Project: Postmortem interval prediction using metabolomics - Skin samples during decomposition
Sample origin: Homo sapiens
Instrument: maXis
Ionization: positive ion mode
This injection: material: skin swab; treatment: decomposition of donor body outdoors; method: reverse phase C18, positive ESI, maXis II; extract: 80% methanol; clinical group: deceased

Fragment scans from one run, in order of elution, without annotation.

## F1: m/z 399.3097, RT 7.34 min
质荷比 | 相对强度
94.0511 | 5
141.1319 | 4
145.1150 | 5
165.0491 | 4
195.0520 | 5
379.3273 | 8
380.2821 | 5
397.2430 | 4
397.2902 | 17
399.3072 | 100

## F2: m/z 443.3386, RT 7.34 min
质荷比 | 相对强度
149.0936 | 7
161.1335 | 6
173.0976 | 6
207.1752 | 7
287.1898 | 9
365.3194 | 10
423.3119 | 8
425.3400 | 8
441.3313 | 23
443.3324 | 100

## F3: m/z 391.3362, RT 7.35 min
质荷比 | 相对强度
141.1432 | 80
141.1663 | 74
177.1152 | 61
195.0974 | 64
195.1232 | 100
209.1480 | 72
231.1661 | 61
259.1717 | 64
309.1959 | 61
357.3070 | 76

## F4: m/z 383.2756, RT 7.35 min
质荷比 | 相对强度
161.1329 | 18
165.0917 | 11
177.1772 | 11
364.2953 | 14
367.3337 | 18
368.3506 | 14
381.1360 | 9
381.3089 | 19
381.3480 | 12
383.2809 | 100

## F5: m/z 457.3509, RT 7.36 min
质荷比 | 相对强度
147.1198 | 4
201.1511 | 3
241.1263 | 3
241.1940 | 6
438.3481 | 4
439.3184 | 4
441.3431 | 4
442.3370 | 5
455.3531 | 9
457.3456 | 100

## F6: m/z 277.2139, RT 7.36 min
质荷比 | 相对强度
90.0312 | 9
93.0640 | 13
105.0657 | 19
180.1829 | 10
207.1279 | 10
277.2124 | 100

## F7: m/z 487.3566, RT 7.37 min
质荷比 | 相对强度
206.1060 | 7
233.0749 | 15
339.2242 | 7
467.3802 | 7
471.3493 | 17
472.3520 | 9
485.3118 | 26
485.3466 | 41
485.3894 | 8
487.3575 | 100

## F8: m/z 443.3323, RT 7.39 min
质荷比 | 相对强度
163.1487 | 11
207.1423 | 7
221.1956 | 10
230.1959 | 7
233.0804 | 10
275.1919 | 7
315.0930 | 7
407.3304 | 7
441.3302 | 56
443.3301 | 100

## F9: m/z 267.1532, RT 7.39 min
质荷比 | 相对强度
185.1648 | 80
189.1717 | 57
249.1501 | 14
265.1466 | 100
265.2065 | 17

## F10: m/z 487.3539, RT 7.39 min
质荷比 | 相对强度
149.0914 | 8
185.1135 | 9
239.9441 | 8
387.2188 | 8
467.3369 | 13
471.3410 | 16
472.3549 | 8
485.3247 | 24
485.3532 | 26
487.3584 | 100

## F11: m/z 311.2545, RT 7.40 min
质荷比 | 相对强度
149.0640 | 8
182.1203 | 13
261.2192 | 15
293.2265 | 20
309.1734 | 14
311.2520 | 100

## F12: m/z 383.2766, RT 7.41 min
质荷比 | 相对强度
127.1509 | 90
131.0917 | 87
139.1333 | 73
181.1199 | 79
231.2161 | 86
259.2012 | 71
279.2211 | 85
291.1686 | 71
367.3515 | 100
381.2680 | 76

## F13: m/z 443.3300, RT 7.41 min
质荷比 | 相对强度
119.0823 | 24
122.1082 | 18
135.1185 | 18
191.1742 | 14
199.1283 | 18
399.3235 | 22
423.3152 | 34
426.3383 | 18
427.3537 | 21
441.3247 | 100

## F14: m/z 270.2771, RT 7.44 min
质荷比 | 相对强度
81.0640 | 19
102.0915 | 17
150.1305 | 18
185.1571 | 16
188.1542 | 15
199.1686 | 16
216.1909 | 17
251.1205 | 16
251.2243 | 18
270.2733 | 100

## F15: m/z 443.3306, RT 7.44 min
质荷比 | 相对强度
145.0940 | 8
203.1794 | 9
233.0831 | 9
257.1861 | 9
423.3217 | 16
423.3582 | 9
424.3302 | 10
425.3382 | 14
441.2991 | 23
443.3293 | 100

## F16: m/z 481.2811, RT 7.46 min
质荷比 | 相对强度
93.0745 | 10
111.0823 | 11
207.1076 | 15
225.1047 | 11
327.2974 | 10
400.2945 | 12
425.2002 | 11
479.2170 | 11
479.2595 | 53
481.2869 | 100

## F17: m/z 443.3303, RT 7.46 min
质荷比 | 相对强度
95.0759 | 6
149.0956 | 7
163.1453 | 6
191.1709 | 7
233.0783 | 14
356.1335 | 7
423.3225 | 22
427.3477 | 9
441.3289 | 31
443.3310 | 100

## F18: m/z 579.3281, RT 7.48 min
质荷比 | 相对强度
180.9898 | 50
216.9881 | 21
235.0003 | 39
244.9828 | 16
262.9956 | 100
293.1102 | 16
449.1520 | 19
449.1936 | 34
505.2487 | 34
577.4108 | 16

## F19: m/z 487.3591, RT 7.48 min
质荷比 | 相对强度
109.0980 | 17
111.1224 | 12
167.1247 | 14
173.1180 | 14
209.1223 | 16
290.2915 | 16
323.2633 | 14
469.3388 | 15
485.3385 | 80
487.3583 | 100

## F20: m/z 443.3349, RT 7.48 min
质荷比 | 相对强度
190.1630 | 8
191.1887 | 12
217.1977 | 11
423.3345 | 12
423.3649 | 16
424.3630 | 9
425.3350 | 12
441.3141 | 31
441.3669 | 36
443.3324 | 100

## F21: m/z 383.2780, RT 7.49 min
质荷比 | 相对强度
95.0809 | 13
118.0712 | 13
118.0895 | 21
122.0960 | 16
127.0770 | 14
184.9983 | 14
239.2414 | 20
381.2708 | 13
381.3433 | 15
383.2783 | 100

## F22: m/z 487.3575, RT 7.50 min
质荷比 | 相对强度
187.1003 | 7
230.1303 | 6
261.0909 | 12
299.2640 | 11
319.0757 | 7
450.3012 | 7
469.3955 | 12
484.3583 | 8
485.3337 | 22
487.3528 | 100

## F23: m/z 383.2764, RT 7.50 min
质荷比 | 相对强度
100.0752 | 100
105.0689 | 69
119.0822 | 55
173.1272 | 74
190.1272 | 63
261.1146 | 76
297.2390 | 87
364.2959 | 91
366.2786 | 74
381.3023 | 71

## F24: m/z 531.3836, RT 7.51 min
质荷比 | 相对强度
173.1179 | 16
226.1652 | 18
255.0078 | 16
275.1467 | 16
361.3648 | 15
362.1877 | 19
377.2139 | 35
513.3666 | 16
529.3053 | 18
529.3630 | 100

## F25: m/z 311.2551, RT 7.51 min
质荷比 | 相对强度
149.0610 | 18
235.2022 | 50
261.0617 | 34
277.2228 | 41
291.1320 | 27
293.1927 | 40
309.2195 | 100

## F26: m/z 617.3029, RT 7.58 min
质荷比 | 相对强度
179.0649 | 6
259.0244 | 7
269.1193 | 8
275.0318 | 6
315.0955 | 16
331.0843 | 12
389.1716 | 18
614.4458 | 7
615.4291 | 12
617.3014 | 100

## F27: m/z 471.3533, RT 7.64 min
质荷比 | 相对强度
95.0898 | 7
177.1612 | 7
185.1236 | 5
205.1296 | 6
261.1044 | 8
425.3292 | 10
426.3584 | 8
453.3341 | 27
469.3367 | 14
471.3586 | 100

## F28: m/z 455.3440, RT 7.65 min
质荷比 | 相对强度
141.0582 | 21
147.1135 | 32
161.1346 | 24
183.1090 | 41
269.0968 | 22
293.2752 | 23
437.3364 | 87
438.3467 | 39
439.3362 | 26
453.3340 | 100

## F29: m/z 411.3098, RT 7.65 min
质荷比 | 相对强度
96.0905 | 46
131.0897 | 58
175.0906 | 51
175.1501 | 49
203.1434 | 52
215.1135 | 64
254.1991 | 100
391.3469 | 60
393.3423 | 72
409.3530 | 71

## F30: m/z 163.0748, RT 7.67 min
质荷比 | 相对强度
105.0156 | 20
105.0319 | 22
106.0266 | 18
163.0719 | 100

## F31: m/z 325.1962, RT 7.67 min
质荷比 | 相对强度
85.1083 | 11
125.1227 | 14
149.1308 | 11
181.1539 | 14
200.0771 | 9
213.1877 | 13
265.2527 | 39
283.2627 | 30
285.2998 | 12
325.1938 | 100

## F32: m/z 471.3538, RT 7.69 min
质荷比 | 相对强度
123.1199 | 20
217.2014 | 15
261.1181 | 12
425.3539 | 14
453.3420 | 18
454.3536 | 20
455.3564 | 12
469.2850 | 18
469.3456 | 42
471.3563 | 100

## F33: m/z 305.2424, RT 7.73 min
质荷比 | 相对强度
123.1096 | 97
190.7871 | 52
229.1183 | 79
266.2524 | 100
271.2033 | 67

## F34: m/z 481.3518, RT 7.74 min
质荷比 | 相对强度
147.0909 | 8
168.1440 | 9
179.1107 | 12
181.1016 | 8
227.1281 | 9
363.2035 | 8
440.3256 | 7
465.3841 | 12
479.2769 | 20
481.3505 | 100

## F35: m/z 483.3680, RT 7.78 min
质荷比 | 相对强度
95.0879 | 6
97.1039 | 5
189.1172 | 6
227.0968 | 7
227.1249 | 7
254.1093 | 5
287.2035 | 6
341.1919 | 5
481.3440 | 14
483.3681 | 100

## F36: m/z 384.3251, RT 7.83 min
质荷比 | 相对强度
103.0566 | 73
109.1023 | 70
122.1004 | 100
141.0802 | 74
151.1398 | 79
197.0987 | 71
272.1999 | 75
288.1327 | 70
347.2388 | 79
366.2936 | 73

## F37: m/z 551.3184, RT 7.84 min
质荷比 | 相对强度
149.0835 | 11
160.1124 | 12
339.0427 | 11
495.2285 | 13
548.2845 | 11
548.4017 | 16
549.1866 | 14
549.3053 | 19
549.3651 | 34
551.3233 | 100

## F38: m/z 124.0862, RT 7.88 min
质荷比 | 相对强度
123.0878 | 18
124.0583 | 28
124.0863 | 100

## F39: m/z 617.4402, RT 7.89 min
质荷比 | 相对强度
176.1089 | 72
317.1619 | 87
319.1883 | 62
336.1611 | 66
338.1027 | 62
401.1935 | 55
597.4437 | 64
614.4454 | 77
615.3820 | 100
615.4487 | 97

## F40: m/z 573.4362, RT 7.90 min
质荷比 | 相对强度
137.1258 | 4
233.0773 | 9
261.1110 | 10
281.1580 | 4
337.1038 | 18
338.0925 | 5
365.0098 | 4
365.1415 | 11
499.3821 | 4
573.4354 | 100

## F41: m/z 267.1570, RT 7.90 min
质荷比 | 相对强度
178.1246 | 12
267.1584 | 100

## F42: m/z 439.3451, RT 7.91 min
质荷比 | 相对强度
109.1181 | 38
123.1216 | 48
191.1857 | 37
240.8233 | 37
243.1762 | 44
279.2311 | 51
281.2485 | 47
297.2370 | 62
421.3553 | 100
437.3372 | 94

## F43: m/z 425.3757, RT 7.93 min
质荷比 | 相对强度
119.0852 | 23
161.1312 | 39
163.1518 | 36
207.1712 | 32
217.1976 | 46
245.1916 | 24
351.3100 | 26
407.3693 | 78
408.3557 | 45
425.3717 | 100

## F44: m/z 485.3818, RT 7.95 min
质荷比 | 相对强度
95.0879 | 2
202.0780 | 3
255.2287 | 2
285.2727 | 3
306.0571 | 2
349.2709 | 2
469.3889 | 2
483.3407 | 5
483.3857 | 2
485.3793 | 100

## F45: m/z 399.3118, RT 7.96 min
质荷比 | 相对强度
95.0538 | 9
163.1120 | 8
168.9741 | 8
174.1087 | 8
207.1328 | 6
211.1327 | 7
382.2580 | 6
382.4142 | 6
397.3160 | 16
399.3058 | 100

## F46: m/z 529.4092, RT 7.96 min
质荷比 | 相对强度
187.1479 | 12
313.2624 | 8
422.1606 | 9
439.3504 | 8
449.3475 | 17
467.3232 | 8
468.3543 | 9
527.2893 | 8
527.4343 | 14
529.4127 | 100

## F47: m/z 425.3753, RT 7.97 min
质荷比 | 相对强度
95.0859 | 40
123.1188 | 24
162.9716 | 25
189.1620 | 63
203.1790 | 26
205.1876 | 42
284.2135 | 28
405.3475 | 37
407.3923 | 26
423.3581 | 100

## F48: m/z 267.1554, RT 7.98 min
质荷比 | 相对强度
207.1339 | 14
249.1516 | 13
251.1982 | 12
256.7305 | 4
267.1533 | 100

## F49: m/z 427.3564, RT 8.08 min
质荷比 | 相对强度
217.2044 | 29
219.2081 | 25
226.1638 | 29
261.1994 | 29
267.1749 | 29
367.3267 | 26
393.3099 | 37
410.3402 | 27
425.2770 | 26
425.3325 | 100

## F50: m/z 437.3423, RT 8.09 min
质荷比 | 相对强度
97.0945 | 3
185.0259 | 3
231.1440 | 3
241.1212 | 3
271.2438 | 3
287.2389 | 4
373.2278 | 2
403.3830 | 3
419.3213 | 3
437.3412 | 100

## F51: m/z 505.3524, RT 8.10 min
质荷比 | 相对强度
207.1022 | 12
225.1039 | 11
241.1046 | 13
303.2135 | 14
463.3582 | 35
481.3768 | 27
503.1181 | 12
503.3486 | 20
503.3851 | 12
505.3532 | 100

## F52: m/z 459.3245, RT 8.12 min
质荷比 | 相对强度
153.0932 | 12
303.2228 | 14
411.3144 | 10
411.3597 | 10
439.3484 | 19
440.3364 | 17
441.3643 | 11
457.1917 | 10
457.3645 | 53
459.3312 | 100

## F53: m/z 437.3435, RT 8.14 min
质荷比 | 相对强度
141.0999 | 14
190.1754 | 18
227.1759 | 15
383.2988 | 14
419.3192 | 27
419.3773 | 18
421.3204 | 21
421.3466 | 25
435.3269 | 18
437.3409 | 100

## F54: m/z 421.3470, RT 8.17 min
质荷比 | 相对强度
95.0827 | 15
104.0667 | 13
107.0691 | 16
173.1340 | 12
175.1377 | 14
180.9873 | 21
244.1796 | 16
271.2375 | 16
405.3427 | 11
421.3463 | 100

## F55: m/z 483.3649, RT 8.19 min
质荷比 | 相对强度
187.1303 | 45
196.1361 | 54
281.2626 | 53
300.2904 | 62
355.3396 | 55
439.3236 | 47
463.3618 | 64
467.4127 | 56
481.2806 | 45
481.3773 | 100

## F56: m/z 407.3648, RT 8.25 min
质荷比 | 相对强度
149.1125 | 24
192.1681 | 49
199.0249 | 36
217.1747 | 26
217.2024 | 24
237.0269 | 24
272.2236 | 31
276.2228 | 23
295.2644 | 25
407.3683 | 100

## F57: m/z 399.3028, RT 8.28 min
质荷比 | 相对强度
96.0944 | 16
135.1204 | 17
147.1204 | 45
149.0611 | 23
247.2425 | 26
311.3844 | 16
397.2899 | 28
397.3362 | 24
397.3865 | 51
399.3081 | 100

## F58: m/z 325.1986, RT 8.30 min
质荷比 | 相对强度
96.0559 | 7
127.0808 | 8
325.1996 | 100

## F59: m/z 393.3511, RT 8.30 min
质荷比 | 相对强度
83.0572 | 46
83.0836 | 40
139.1398 | 51
159.1133 | 33
185.1359 | 33
231.2088 | 33
253.1988 | 41
269.2249 | 33
289.2873 | 34
393.3510 | 100

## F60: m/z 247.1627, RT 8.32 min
质荷比 | 相对强度
107.0395 | 17
124.0899 | 100
206.1191 | 17
